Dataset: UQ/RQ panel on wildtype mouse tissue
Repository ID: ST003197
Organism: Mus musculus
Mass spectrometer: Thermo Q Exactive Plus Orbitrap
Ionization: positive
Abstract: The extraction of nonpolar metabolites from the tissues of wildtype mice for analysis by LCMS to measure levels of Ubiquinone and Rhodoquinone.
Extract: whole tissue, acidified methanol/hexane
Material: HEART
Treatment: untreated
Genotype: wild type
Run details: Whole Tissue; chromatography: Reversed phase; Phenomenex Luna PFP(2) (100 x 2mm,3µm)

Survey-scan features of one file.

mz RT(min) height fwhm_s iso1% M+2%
762.606 9.77 8.3e4 17 - -
744.556 9.78 4.1e4 8 51 -
836.537 9.78 2.1e5 9 54 28
605.550 9.78 1.3e5 15 41 -
603.535 9.78 1.2e5 16 47 -
890.638 9.78 6.2e4 10 58 -
840.570 9.78 4.2e4 19 - -
675.497 9.78 3.9e4 9 - -
925.511 9.78 3.9e4 13 - -
788.536 9.79 2.1e5 5 49 -
725.514 9.79 3.4e4 6 44 -
601.521 9.80 3.0e4 15 38 -
814.535 9.82 6.2e4 25 - -
625.518 9.82 3.6e4 15 - -
944.522 9.83 3.2e4 2 - -
942.488 9.84 5.1e4 11 - -
816.712 9.85 4.8e4 3 - -
941.485 9.85 9.7e4 10 - -
854.416 9.85 5.5e4 10 53 55
789.543 9.86 6.7e4 2 - -
789.542 9.91 5.9e4 7 - -
816.711 9.91 4.5e4 2 33 -
786.606 9.96 6.2e4 4 - -
816.701 9.97 4.8e4 11 23 -
808.604 9.99 3.0e4 1 - -
789.515 10.00 4.6e4 4 - -
808.468 10.02 8.1e4 3 - -
786.495 10.03 2.3e5 5 51 -
812.521 10.03 1.5e5 36 - -
909.547 10.03 1.6e5 5 57 27
856.589 10.03 4.8e4 5 - -
931.528 10.03 5.5e4 3 - -
809.475 10.03 4.3e4 3 - -
813.536 10.04 7.8e4 36 - -
925.518 10.06 3.1e4 7 50 -
802.475 10.07 4.1e4 3 - -
816.710 10.13 5.0e4 3 27 -
764.524 10.14 1.5e6 46 - -
786.478 10.14 7.2e4 1 - -
624.506 10.14 3.6e4 24 - -
765.527 10.15 7.2e5 46 - -
623.503 10.16 7.0e4 45 - -
786.606 10.18 6.2e4 15 - -
787.481 10.20 3.2e4 1 - -
790.541 10.31 1.1e6 47 - -
788.633 10.34 3.6e4 1 - -
791.544 10.34 5.5e5 46 - -
649.519 10.38 4.3e4 40 - -
740.524 10.51 1.1e5 43 50 -
804.445 10.95 3.5e4 8 - -
943.486 10.95 3.6e4 8 - -
805.446 10.99 3.3e4 10 - -
836.555 11.01 5.9e4 1 - -
944.485 11.01 3.4e4 10 - -
787.614 11.02 3.6e4 71 - -
787.611 11.31 3.3e4 3 - -
836.555 11.38 7.0e4 1 - -
787.602 11.38 3.8e4 12 - -
